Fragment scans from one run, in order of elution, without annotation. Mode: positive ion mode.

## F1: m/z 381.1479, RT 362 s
strong (>30%): 225.1470 243.1650 279.1845 283.1947 301.2013 363.1454
medium (5-30%): 140.9717 172.9430 195.1071 197.0402 210.8904 225.1728 227.2341 239.1281 241.1546 244.1586 247.0894 249.1322 254.0017 259.1526 261.1478 275.1840 278.1671 281.1915 283.0867 285.2407 292.8353 303.0710 303.2303 308.9193 319.2108 321.1569 323.1567 335.1886 353.1962 365.1833

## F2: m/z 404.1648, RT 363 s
strong (>30%): 172.9422 305.1953 344.8864 352.8715 363.3766 381.1594 382.1874 383.1939 388.9032 402.1666
medium (5-30%): 140.0396 194.9664 217.1537 223.1329 223.8881 225.0891 245.1334 260.1777 265.1640 301.8628 310.1999 345.2377 348.8708 355.8812 359.1302 359.2138 363.1385 364.1570 365.1543 365.8919 376.9484 385.1724 399.1693 400.2069 402.2225 402.3344

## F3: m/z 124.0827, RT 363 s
strong (>30%): 124.0852
weak (<5%): 91.3442

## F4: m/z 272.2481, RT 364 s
strong (>30%): 255.2289
medium (5-30%): 111.1227 141.1244 157.9268 167.1428 211.2063 219.2200 237.2184 241.9382 254.2435 256.2354

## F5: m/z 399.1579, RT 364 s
strong (>30%): 301.2055 363.1448 381.1607
medium (5-30%): 136.9182 213.1218 224.1360 225.1558 242.1501 243.1304 243.1645 245.1071 259.1654 261.1673 277.1771 279.1769 283.1889 285.1726 296.2925 299.1222 299.1967 300.6988 302.2030 310.9093 317.1766 318.2025 319.2079 319.2788 326.2071 329.6977 354.7818 364.1516 382.1719 383.1648 393.7294 397.2084
weak (<5%): 107.0821

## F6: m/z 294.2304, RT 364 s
strong (>30%): 179.1407 221.1147 230.0938 241.1946 261.9117 275.2524 277.1160
medium (5-30%): 277.2197

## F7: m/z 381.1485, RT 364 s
strong (>30%): 97.0633 194.0752 235.0880 243.0592 243.1604 261.1822 278.1198 295.0793 301.2059 311.2084 363.1521
medium (5-30%): 121.0284 152.0916 241.1467 262.2355 269.1055 276.8505 297.1893 298.1917 315.1535 316.3322 329.1240 364.3227 365.4414 370.0459

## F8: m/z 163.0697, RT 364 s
strong (>30%): 105.0318 143.9717

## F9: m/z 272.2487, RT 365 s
strong (>30%): 97.0994 104.0674 111.1211 127.1432 176.8977 179.0740 198.1550 219.2036 237.2202 239.9412 249.9296 254.2514 255.2301 270.3202
medium (5-30%): 90.9305 187.1221 218.9407 235.2022 240.0114 254.1986 256.2056 256.2288

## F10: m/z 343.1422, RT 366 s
strong (>30%): 105.0322 163.0746 296.2947 297.2932 341.3531
medium (5-30%): 96.0414 164.0358 164.0731 320.8925 341.3930
weak (<5%): 238.2275 297.3302 298.2937 301.1692

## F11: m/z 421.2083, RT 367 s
strong (>30%): 341.2630 342.2704 419.1798
medium (5-30%): 260.1030 374.1408 419.6948
weak (<5%): 175.1435 339.2031 368.8782 401.1949 419.2764

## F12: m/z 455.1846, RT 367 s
strong (>30%): 437.1873
medium (5-30%): 125.0945 189.0464 189.0852 199.1449 223.0704 223.1385 243.1189 243.1647 259.1540 261.1729 265.0486 269.1929 279.1816 305.1918 339.2252 343.1834 357.0159 357.2308 358.2327 360.8607 369.2039 373.2087 374.2169 375.2419 377.1351 393.2525 398.8402 414.1655 419.0141 433.2563 437.1318 438.1876 439.2129 453.2890
weak (<5%): 209.0412

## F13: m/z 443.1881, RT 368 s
strong (>30%): 133.1006 175.1235 178.1128 191.0711 193.0594 195.1218 202.1627 209.1077 261.0851 274.1026 274.8716 287.1916 309.1189 332.1927 348.0037 363.2442 363.3181 364.8543 379.2049 387.2462 398.1701 411.7298 412.8513 416.9448 419.1758 419.2221 426.0954 427.2521 437.1891 441.1741
medium (5-30%): 321.1354

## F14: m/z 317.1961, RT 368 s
strong (>30%): 141.0202 147.1121 162.0095 198.0093 205.9215 211.8560 218.9011 224.0945 229.1557 245.8836 246.7731 283.2010 289.8761 290.8984 292.9092 305.0493
medium (5-30%): 271.8287

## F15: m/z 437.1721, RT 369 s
strong (>30%): 365.1360 419.1760 420.1741 435.2778
medium (5-30%): 96.0623 222.9733 223.1323 233.0688 258.1842 258.9937 261.1540 261.1739 281.1676 287.1946 310.1950 324.0630 331.2141 341.2668 347.1696 357.3220 357.8269 366.1517 367.1334 373.1635 375.2047 375.2475 376.2277 378.2120 389.2495 397.1523 401.1680 401.9703 402.1744 421.1761

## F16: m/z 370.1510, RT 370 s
strong (>30%): 154.9294 172.9448 191.0078 278.0944 279.9243 318.9052 320.8799 357.0378
medium (5-30%): 131.1487 174.9916 190.9543 199.0608 208.9582 230.0967 234.0841 253.9055 289.2724 290.8440 311.2014 345.2018 355.2146

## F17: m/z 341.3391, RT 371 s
strong (>30%): 296.2943 339.1602
medium (5-30%): 95.0872 171.1180 194.1033 297.2969 327.6717
weak (<5%): 172.1891

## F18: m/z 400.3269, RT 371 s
strong (>30%): 85.0258 218.9423 227.0439 232.0066 243.0933 252.9165 272.8376 281.1665 283.2720 296.3007 385.1872
medium (5-30%): 169.0943 253.0135 310.1544 352.1508 377.8985

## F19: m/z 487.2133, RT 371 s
strong (>30%): 99.9897 125.0927 142.9393 193.0696 195.0688 227.0586 239.1760 244.8614 257.2394 277.0962 283.1730 319.2238 327.1963 333.0918 334.3115 335.7933 336.1573 358.8626 364.2462 367.2764 368.2842 379.9097 383.2772 388.9168 396.1338 397.0676 404.2554 407.2694 407.3466 408.3582 419.1676 439.1553 459.7287 468.1988 485.1920 485.2779

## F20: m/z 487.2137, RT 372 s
strong (>30%): 117.0928 121.0986 133.0834 181.0235 189.1245 191.1386 193.1214 196.0806 220.9742 225.1114 232.1302 233.9394 261.2491 266.8628 314.1750 320.0991 323.0436 327.8766 331.2089 353.3687 361.8036 384.8130 407.2891 407.3369 408.3402 426.6695 432.1350 467.1474 484.3205
medium (5-30%): 205.0401 402.1967 408.2093 427.1677 484.2848 485.3369

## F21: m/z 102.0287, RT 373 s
strong (>30%): 79.0184 84.9588 88.0212

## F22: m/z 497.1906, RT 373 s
strong (>30%): 272.9592 275.1133 293.1251 385.0764 403.0886
medium (5-30%): 111.0406 133.0819 145.1051 145.9819 161.9885 162.9904 191.1010 192.9448 203.0119 208.9967 210.9664 231.0965 239.0955 247.1469 277.1302 290.9683 294.1332 295.1375 309.1784 322.8911 323.0782 327.0719 341.1020 367.0851 413.3037 419.7282 423.2495 428.2814 461.2016 481.2324 494.2787

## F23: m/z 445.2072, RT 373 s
strong (>30%): 202.9612 220.9703 333.0966
medium (5-30%): 103.0370 109.0608 191.1775 221.9836 222.9753 235.1294 238.9892 253.1368 255.0908 308.8262 315.0822 333.2447 334.1017 363.2724 364.3170 426.9561 427.2183 427.3025 427.3621 428.8533 430.2418 436.3325 443.2600 443.2900
weak (<5%): 351.2623 419.8390

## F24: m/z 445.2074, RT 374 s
strong (>30%): 202.9597 220.9704 333.0950
medium (5-30%): 221.9828 273.0562 289.1012 295.2168 304.8315 312.1174 313.1257 315.0836 335.1073 356.1180 363.3004 364.3153 368.8376 375.8797 425.0250 428.3307 436.2422 442.2328
weak (<5%): 234.9795 311.2805 316.0808 352.1006 358.8560 410.3125

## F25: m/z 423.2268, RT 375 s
strong (>30%): 113.1336 198.9881
medium (5-30%): 99.0059 114.1334 118.0221 127.0378 133.0905 174.0697 180.9814 197.0777 199.9956 217.0018 259.0441 290.8970 292.1272 294.9376 311.1855 317.8359 329.8786 407.3379 414.3323 421.2396
weak (<5%): 268.9446 276.1410 375.1061

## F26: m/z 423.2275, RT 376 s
strong (>30%): 198.9919
medium (5-30%): 113.1293 113.1456 115.0443 156.9073 180.9886 181.9852 199.0511 199.9875 201.0012 211.0618 223.9858 264.0675 288.1178 288.9264 298.3276 302.9021 311.1066 315.6919 351.2102 357.1393 358.2075 364.8085 374.9590 384.1840 395.8344 405.3645 419.1812 423.2308

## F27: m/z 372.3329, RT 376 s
strong (>30%): 283.2628
medium (5-30%): 211.0627 284.2643 355.8993
weak (<5%): 142.9364 156.9627 227.1406 233.0668 253.0872 269.2680 282.1010 353.1243

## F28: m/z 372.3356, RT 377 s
strong (>30%): 283.2637 284.2657
medium (5-30%): 101.0911 106.0471 233.0735 238.1009 253.0426 254.2548 257.0501 257.1326 284.0895 290.8891 296.8796 297.0763 298.0497 300.9025 305.1353 313.1679 343.1978 347.1803 351.1227 353.1302 366.2043 368.1407
weak (<5%): 314.1679

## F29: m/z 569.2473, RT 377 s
strong (>30%): 103.0702 107.0707 117.0879 141.0928 157.1050 177.1097 210.1123 220.1464 233.0690 277.0974 286.1771 290.8191 309.2681 326.8684 331.2119 336.2914 375.2455 401.2455 419.2629 422.8311 445.2820 489.3044 530.1575 542.3079 550.7615 560.9070 567.2230 567.3578
medium (5-30%): 89.0611 189.0402 293.2231 347.1099 376.2396 405.9672 429.2357 527.3464

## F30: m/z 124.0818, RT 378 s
strong (>30%): 123.0166 124.0474 124.0879
medium (5-30%): 123.0861

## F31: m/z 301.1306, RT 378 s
strong (>30%): 193.0338 207.1226 214.9070 245.0715 246.9251 267.2044 290.9344 299.1582
medium (5-30%): 164.8491 251.1457

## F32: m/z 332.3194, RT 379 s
strong (>30%): 141.8667 193.0876 216.8718 227.1959 240.2684 295.8884 312.9113 313.2964 315.1405 316.0974 320.3880
medium (5-30%): 149.0579 194.9169

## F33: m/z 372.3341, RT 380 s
strong (>30%): 283.2631
medium (5-30%): 90.9741 95.0818 147.0609 208.2175 241.0387 245.0644 276.9048 283.3498 283.7939 284.2651 289.0405 292.9093 298.9310 299.8951 303.9333 311.9862 325.1577 331.9558 332.0688 335.1980 339.2204 343.1963 355.2797 360.9193 370.1486
weak (<5%): 140.0055 365.7792

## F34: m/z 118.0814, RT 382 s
strong (>30%): 118.0857
medium (5-30%): 118.0332 118.2520

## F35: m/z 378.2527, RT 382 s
strong (>30%): 140.0356
medium (5-30%): 141.0385 223.1829 248.8102 261.1305 262.9232 273.9087 289.0957 303.1786 331.0016 341.2566 350.8524 359.2067 365.1663 372.0062

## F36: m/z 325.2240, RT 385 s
strong (>30%): 115.0702 234.9380 282.1693 323.1671 323.2541
medium (5-30%): 259.0845 283.2569 289.2154 290.9675 296.1341 315.6806

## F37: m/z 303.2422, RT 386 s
strong (>30%): 211.2021 285.2435
medium (5-30%): 76.0496 81.0689 84.0770 95.0822 97.1035 109.0982 112.1197 121.0977 123.1138 142.1692 212.2044 229.2146 270.2375 284.1368 286.2479 286.3101
weak (<5%): 287.1841 290.2611

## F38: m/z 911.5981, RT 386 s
strong (>30%): 177.0837 225.1558 287.1579 317.1368 348.7384 407.3256 414.7467 429.2769 437.3562 445.2779 480.7307 496.7929 504.7187 530.2549 553.3431 574.8289 575.4457 583.6069 607.9322 619.7376 626.8370 662.3056 673.3345 675.3862 677.2377 762.2152 790.8254 795.4951 797.4514 817.8621 840.4392 868.9842 894.6232 908.6548 909.0083 909.6152

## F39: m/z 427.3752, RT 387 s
strong (>30%): 324.3250
medium (5-30%): 325.3361
weak (<5%): 264.8651 274.7230 406.2534

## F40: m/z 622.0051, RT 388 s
strong (>30%): 103.0770 177.1086 221.1415 229.1644 246.9133 287.9558 288.9320 297.1381 298.3331 336.9511 341.2221 349.8458 349.9543 361.0505 366.8571 391.2973 399.1955 418.8375 428.8419 449.3643 455.9855 500.4657 519.9945 526.8428 531.9067 540.0011 557.3379 568.7933 593.3492 597.3244 601.3088 603.4062 610.3878 618.3845 619.4388 620.4395

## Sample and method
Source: Homo sapiens
MS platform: maXis
Study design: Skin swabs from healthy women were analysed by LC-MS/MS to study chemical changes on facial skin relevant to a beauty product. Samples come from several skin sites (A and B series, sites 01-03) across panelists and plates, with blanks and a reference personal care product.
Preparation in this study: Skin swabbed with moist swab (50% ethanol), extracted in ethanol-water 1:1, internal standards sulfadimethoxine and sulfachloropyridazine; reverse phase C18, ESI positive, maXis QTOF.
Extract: ethanol-water 1:1
Method: C18 reverse phase, ESI positive, maXis
Material: facial skin swab
Clinical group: healthy
Study: Shiseido skin samples
Keywords: skin, beauty products
